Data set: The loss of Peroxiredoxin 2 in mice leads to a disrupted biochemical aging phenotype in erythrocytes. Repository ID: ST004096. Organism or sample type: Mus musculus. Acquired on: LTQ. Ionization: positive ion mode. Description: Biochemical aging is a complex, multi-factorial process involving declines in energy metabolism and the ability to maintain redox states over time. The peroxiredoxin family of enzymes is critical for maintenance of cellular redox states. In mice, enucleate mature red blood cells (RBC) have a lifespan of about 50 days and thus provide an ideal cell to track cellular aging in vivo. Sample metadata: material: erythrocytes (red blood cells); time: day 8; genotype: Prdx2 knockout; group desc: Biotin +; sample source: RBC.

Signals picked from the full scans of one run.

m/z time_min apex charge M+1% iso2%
221.1 5.87 1.4e4 - - -
558.5 5.87 1.3e4 - - -
909.3 5.87 1.0e4 - - -
341.4 5.87 1.0e4 - - -
579.5 5.88 5.1e4 1 28 -
389.2 5.88 3.9e4 - - -
510.3 5.88 3.2e4 - - -
928.7 5.88 3.0e4 - - -
606.3 5.88 2.2e4 - - -
603.9 5.88 2.1e4 - - -
626.4 5.88 2.0e4 1 56 -
678.0 5.88 2.0e4 1 65 -
244.1 5.88 1.9e4 - - -
582.1 5.88 1.9e4 - - -
600.3 5.88 1.5e4 - - -
481.3 5.88 1.4e4 - - -
665.7 5.88 1.3e4 - - -
249.2 5.88 1.1e4 - - -
675.2 5.89 5.8e4 - - -
504.4 5.89 2.9e4 - - -
624.6 5.89 2.6e4 - - -
250.2 5.89 1.4e4 - - -
405.2 5.89 7.9e4 - - -
422.1 5.89 7.6e4 - - -
806.9 5.89 6.9e4 - - -
449.2 5.89 6.3e4 - - -
503.4 5.89 4.1e4 - - -
926.6 5.89 3.4e4 - - -
513.5 5.89 3.4e4 - - -
794.7 5.89 3.0e4 - - -
535.4 5.89 2.6e4 - - -
492.1 5.89 2.6e4 - - -
466.2 5.89 2.5e4 - - -
437.0 5.89 1.9e4 - - -
237.1 5.89 1.9e4 - - -
533.4 5.89 1.9e4 - - -
289.2 5.89 1.7e4 - - -
871.4 5.89 1.7e4 - - -
345.4 5.89 1.4e4 - - -
789.5 5.90 6.7e4 - - -
822.6 5.90 5.1e4 1 39 -
821.5 5.90 3.9e4 - - -
464.0 5.90 3.8e4 - - -
519.9 5.90 3.2e4 - - -
404.2 5.90 2.2e4 - - -
776.4 5.90 2.1e4 - - -
482.3 5.90 1.8e4 - - -
497.4 5.90 1.8e4 - - -
366.4 5.90 1.7e4 - - -
879.9 5.90 1.7e4 - - -
252.2 5.90 1.5e4 - - -
219.2 5.90 1.4e4 - - -
241.2 5.90 1.2e4 - - -
460.3 5.90 1.2e4 - - -
590.2 5.90 1.2e4 - - -
886.3 5.90 1.1e4 - - -
132.2 5.90 1.0e4 - - -
818.0 5.91 3.7e4 1 44 -
404.7 5.91 3.2e4 - - -
625.4 5.91 2.8e4 - - -
774.2 5.91 1.8e4 - - -
209.0 5.91 4.5e4 - - -
777.6 5.91 2.9e4 - - -
371.1 5.91 2.7e4 - - -
929.1 5.91 2.5e4 - - -
421.4 5.91 2.2e4 - - -
870.1 5.91 1.1e4 - - -
388.1 5.92 8.0e4 - - -
387.4 5.92 7.5e4 - - -
861.5 5.92 1.4e4 - - -
253.1 5.92 1.2e4 - - -
540.1 5.92 1.2e4 - - -
277.2 5.92 1.1e4 - - -
955.5 5.93 3.4e4 - - -
148.3 5.93 3.1e4 - - -
548.4 5.93 1.5e4 - - -
233.1 5.93 1.1e4 - - -
663.8 5.93 1.0e4 - - -
149.0 5.93 6.7e4 - - -
761.5 5.93 4.7e4 - - -
643.7 5.93 1.8e4 - - -
779.1 5.93 1.3e4 - - -
548.1 5.94 2.3e4 - - -
246.1 5.94 2.2e4 - - -
549.1 5.94 1.6e4 - - -
315.2 5.94 1.3e4 - - -
318.2 5.94 1.2e4 - - -
439.6 5.95 2.1e4 - - -
194.2 5.95 1.9e4 - - -
346.3 5.95 1.8e4 - - -
267.2 5.95 1.3e4 - - -
858.7 5.95 1.2e4 - - -
365.4 5.95 1.1e4 - - -
744.4 5.95 3.2e4 - - -
232.0 5.95 1.7e4 - - -
556.3 5.95 1.6e4 - - -
903.5 5.95 1.2e4 - - -
850.2 5.95 1.1e4 - - -
643.1 5.96 4.4e4 - - -
848.3 5.96 2.7e4 - - -
301.3 5.96 1.7e4 - - -
644.5 5.96 1.4e4 - - -
374.2 5.96 1.4e4 - - -
303.2 5.96 1.2e4 - - -
586.2 5.96 1.1e4 - - -
984.6 5.96 1.1e4 - - -
835.7 5.97 8.3e4 1 51 -
822.2 5.97 3.3e4 1 55 -
428.0 5.97 2.6e4 - - -
406.5 5.97 2.5e4 - - -
427.1 5.97 2.4e4 - - -
461.3 5.97 1.5e4 - - -
375.1 5.97 1.4e4 - - -
321.3 5.97 1.4e4 - - -
523.0 5.97 1.2e4 - - -
853.3 5.97 1.0e4 - - -
834.7 5.97 2.3e4 - - -
925.9 5.97 1.9e4 - - -
296.2 5.97 1.8e4 - - -
192.1 5.97 1.7e4 - - -
904.6 5.97 1.7e4 - - -
722.6 5.97 1.5e4 - - -
338.4 5.98 8.5e4 - - -
523.5 5.98 5.1e4 - - -
245.1 5.98 2.5e4 - - -
662.9 5.98 2.1e4 - - -
323.3 5.98 2.0e4 - - -
849.3 5.98 1.4e4 - - -
524.1 5.99 7.1e4 - - -
529.1 5.99 5.7e4 - - -
730.2 5.99 4.8e4 - - -
772.5 5.99 3.4e4 - - -
517.3 5.99 2.4e4 - - -
859.7 5.99 1.8e4 - - -
888.6 5.99 1.7e4 - - -
370.1 5.99 1.3e4 - - -
791.9 5.99 4.6e4 - - -
525.0 5.99 4.0e4 - - -
603.3 5.99 3.2e4 - - -
706.3 5.99 2.7e4 - - -
683.6 5.99 2.7e4 - - -
503.5 5.99 2.6e4 - - -
775.5 5.99 2.5e4 - - -
862.4 5.99 2.4e4 - - -
624.4 6.00 7.3e4 - - -
762.4 6.00 7.3e4 - - -
611.8 6.00 3.4e4 - - -
115.2 6.00 1.8e4 - - -
255.2 6.00 1.8e4 - - -
283.2 6.00 1.8e4 - - -
705.5 6.01 7.6e4 1 35 -
846.2 6.01 4.2e4 - - -
844.8 6.01 1.8e4 - - -
265.3 6.01 1.6e4 - - -
507.1 6.01 1.4e4 - - -
763.4 6.02 7.2e4 - - -
798.4 6.02 5.6e4 - - -
985.2 6.02 3.3e4 - - -
873.4 6.02 3.3e4 - - -
839.3 6.02 3.1e4 - - -
984.2 6.02 2.8e4 - - -
628.5 6.02 2.3e4 - - -
899.8 6.02 1.2e4 - - -
820.6 6.02 7.5e4 - - -
671.3 6.02 5.1e4 - - -
832.6 6.02 3.7e4 - - -
537.8 6.02 2.2e4 - - -
440.2 6.03 7.3e4 - - -
634.5 6.03 6.6e4 - - -
528.3 6.03 4.9e4 - - -
858.3 6.03 4.3e4 - - -
793.4 6.03 3.0e4 - - -
890.9 6.03 2.6e4 - - -
493.6 6.03 2.0e4 - - -
423.8 6.03 2.0e4 - - -
484.8 6.03 1.9e4 - - -
403.5 6.03 1.6e4 - - -
649.8 6.03 1.4e4 - - -
364.5 6.04 6.4e4 - - -
530.1 6.04 3.8e4 - - -
459.2 6.04 3.3e4 - - -
365.4 6.04 3.1e4 - - -
683.7 6.04 2.5e4 - - -
659.7 6.04 1.6e4 - - -
591.7 6.04 1.6e4 - - -
512.2 6.04 7.4e4 1 24 -
129.1 6.04 6.0e4 - - -
494.9 6.04 6.0e4 - - -
633.4 6.04 2.3e4 - - -
672.2 6.04 2.3e4 - - -
517.3 6.04 1.7e4 - - -
740.4 6.04 1.7e4 - - -
105.1 6.04 1.5e4 - - -
208.3 6.05 4.8e4 - - -
133.1 6.05 4.4e4 - - -
484.3 6.05 3.6e4 - - -
701.1 6.05 2.1e4 - - -
540.1 6.05 1.6e4 - - -
477.6 6.05 1.6e4 - - -
159.2 6.05 1.4e4 - - -
835.4 6.06 8.1e4 1 77 -
850.3 6.06 3.5e4 - - -
792.3 6.06 3.4e4 - - -
262.2 6.06 1.7e4 - - -
859.7 6.06 1.6e4 - - -
840.2 6.06 5.3e4 1 75 -
851.3 6.06 4.0e4 - - -
839.7 6.06 3.6e4 - - -
662.5 6.06 2.1e4 - - -
483.5 6.06 2.0e4 - - -
313.3 6.06 1.6e4 - - -
357.3 6.06 1.5e4 - - -
130.2 6.07 8.0e4 - - -
823.4 6.07 6.0e4 - - -
393.3 6.07 5.7e4 - - -
375.3 6.07 5.4e4 - - -
822.6 6.07 5.3e4 - - -
428.1 6.07 5.3e4 - - -
447.3 6.07 4.7e4 1 36 -
432.3 6.07 4.7e4 - - -
104.2 6.07 4.0e4 - - -
839.1 6.07 3.8e4 - - -
416.3 6.07 3.7e4 - - -
783.8 6.07 3.6e4 - - -
383.4 6.07 3.6e4 - - -
843.1 6.07 3.5e4 - - -
449.6 6.07 3.2e4 - - -
321.3 6.07 2.8e4 - - -
373.5 6.07 2.8e4 - - -
498.4 6.07 2.6e4 - - -
475.4 6.07 2.1e4 - - -
772.3 6.07 1.9e4 - - -
219.2 6.07 1.8e4 - - -
243.2 6.07 1.4e4 - - -
403.3 6.07 1.4e4 - - -
775.4 6.07 1.3e4 - - -
139.1 6.07 1.3e4 - - -
834.8 6.08 6.2e4 - - -
329.3 6.08 4.3e4 - - -
780.2 6.08 3.6e4 - - -
529.3 6.08 3.0e4 - - -
854.8 6.08 2.9e4 - - -
406.1 6.08 2.6e4 - - -
387.4 6.08 2.6e4 - - -
661.9 6.08 2.4e4 - - -
497.3 6.08 2.1e4 - - -
489.3 6.08 2.0e4 - - -
794.3 6.08 1.9e4 - - -
132.3 6.08 1.9e4 - - -
664.4 6.08 1.5e4 - - -
755.4 6.08 1.3e4 - - -
261.3 6.08 1.2e4 - - -
274.3 6.08 1.1e4 - - -
612.3 6.08 1.1e4 - - -
145.2 6.08 1.1e4 - - -
821.3 6.09 6.4e4 - - -
390.4 6.09 5.4e4 - - -
331.0 6.09 3.6e4 - - -
446.3 6.09 3.3e4 - - -
876.6 6.09 3.0e4 - - -
507.4 6.09 3.0e4 - - -
292.1 6.09 2.7e4 - - -
730.1 6.09 2.4e4 - - -
853.8 6.09 2.4e4 - - -
789.8 6.09 2.2e4 - - -
954.6 6.09 2.2e4 - - -
886.4 6.09 2.0e4 - - -
683.2 6.09 1.5e4 - - -
608.3 6.09 1.3e4 - - -
341.0 6.09 1.1e4 - - -
568.1 6.09 1.1e4 - - -
846.5 6.09 3.8e4 - - -
160.3 6.09 3.7e4 - - -
422.4 6.09 3.2e4 - - -
921.5 6.09 2.8e4 1 63 -
509.3 6.09 2.7e4 - - -
470.3 6.09 2.5e4 - - -
227.1 6.09 2.4e4 - - -
493.1 6.09 1.8e4 - - -
870.6 6.09 1.6e4 - - -
290.1 6.09 1.4e4 - - -
328.7 6.10 8.2e4 - - -
431.3 6.10 7.7e4 - - -
817.6 6.10 7.3e4 - - -
832.3 6.10 5.6e4 - - -
845.6 6.10 3.5e4 - - -
749.6 6.10 2.6e4 - - -
672.9 6.10 2.4e4 1 67 -
903.6 6.10 2.3e4 - - -
713.6 6.10 2.0e4 - - -
466.3 6.10 2.0e4 - - -
684.3 6.10 2.0e4 - - -
868.2 6.10 1.8e4 - - -
564.1 6.10 1.6e4 - - -
286.3 6.10 1.3e4 - - -
326.7 6.11 8.2e4 - - -
833.2 6.11 8.0e4 - - -
468.0 6.11 5.7e4 1 44 -
842.8 6.11 4.8e4 1 80 -
836.4 6.11 4.0e4 - - -
303.3 6.11 3.6e4 - - -
229.1 6.11 3.2e4 - - -
546.1 6.11 2.7e4 - - -
481.6 6.11 2.4e4 - - -
380.2 6.11 2.3e4 - - -
797.7 6.11 2.0e4 - - -
860.7 6.11 1.9e4 - - -
646.9 6.11 5.0e4 - - -
362.2 6.11 3.5e4 - - -
304.1 6.11 3.2e4 - - -
406.4 6.11 3.0e4 - - -
682.3 6.11 2.8e4 - - -
847.3 6.11 2.8e4 - - -
731.2 6.11 2.4e4 - - -
333.7 6.11 2.3e4 - - -
678.8 6.11 2.2e4 - - -
645.6 6.11 1.7e4 - - -
521.5 6.11 1.6e4 - - -
531.3 6.11 1.5e4 - - -
500.2 6.11 1.4e4 - - -
207.9 6.12 8.6e4 - - -
360.3 6.12 7.8e4 - - -
332.8 6.12 4.3e4 - - -
647.9 6.12 3.8e4 1 38 -
218.2 6.12 3.7e4 - - -
367.3 6.12 3.6e4 - - -
774.4 6.12 3.4e4 - - -
255.2 6.12 3.3e4 - - -
737.6 6.12 3.3e4 - - -
251.2 6.12 3.2e4 - - -
726.2 6.12 3.2e4 - - -
691.2 6.12 2.9e4 - - -
344.3 6.12 2.8e4 - - -
704.4 6.12 2.6e4 - - -
335.1 6.12 2.5e4 - - -
451.0 6.12 2.5e4 - - -
284.1 6.12 2.5e4 - - -
730.8 6.12 2.3e4 - - -
670.4 6.12 2.2e4 - - -
561.3 6.12 1.8e4 - - -
630.6 6.12 1.7e4 - - -
649.7 6.12 1.6e4 - - -
724.9 6.12 1.5e4 - - -
248.2 6.12 1.4e4 - - -
857.1 6.12 1.4e4 - - -
503.4 6.13 6.2e4 - - -
428.0 6.13 5.4e4 - - -
840.6 6.13 4.3e4 - - -
838.4 6.13 4.3e4 - - -
375.2 6.13 3.8e4 - - -
646.7 6.13 3.6e4 - - -
429.0 6.13 3.4e4 - - -
652.1 6.13 3.0e4 - - -
578.7 6.13 3.0e4 - - -
239.2 6.13 2.9e4 - - -
723.6 6.13 2.8e4 - - -
376.1 6.13 2.6e4 - - -
861.8 6.13 2.4e4 - - -
236.1 6.13 2.3e4 - - -
459.2 6.13 2.3e4 - - -
666.5 6.13 2.2e4 - - -
586.3 6.13 2.2e4 - - -
887.3 6.13 2.0e4 - - -
715.5 6.13 1.9e4 - - -
342.3 6.13 1.9e4 - - -
522.4 6.13 1.8e4 - - -
644.4 6.13 1.8e4 - - -
162.1 6.13 1.8e4 - - -
477.3 6.13 1.7e4 - - -
499.2 6.13 1.7e4 - - -
363.1 6.13 1.5e4 - - -
802.7 6.13 7.9e4 - - -
681.4 6.13 7.8e4 - - -
407.2 6.13 6.2e4 - - -
384.3 6.13 4.3e4 - - -
850.6 6.13 3.7e4 - - -
848.4 6.13 3.6e4 1 74 -
303.0 6.13 3.2e4 - - -
191.1 6.13 3.2e4 - - -
443.6 6.13 2.9e4 - - -
542.3 6.13 2.9e4 - - -
547.5 6.13 2.9e4 - - -
892.3 6.13 2.8e4 - - -
722.3 6.13 2.6e4 - - -
914.1 6.13 2.4e4 - - -
346.3 6.13 2.1e4 - - -
244.2 6.13 2.0e4 - - -
330.7 6.14 8.5e4 1 33 -
526.1 6.14 6.4e4 - - -
637.5 6.14 5.5e4 1 52 -
322.6 6.14 4.5e4 - - -
697.7 6.14 3.4e4 - - -
296.1 6.14 3.4e4 - - -
242.0 6.14 2.9e4 - - -
659.4 6.14 2.9e4 - - -
385.3 6.14 2.7e4 - - -
895.4 6.14 2.5e4 - - -
230.1 6.14 2.3e4 - - -
896.8 6.14 2.3e4 - - -
696.0 6.14 2.1e4 - - -
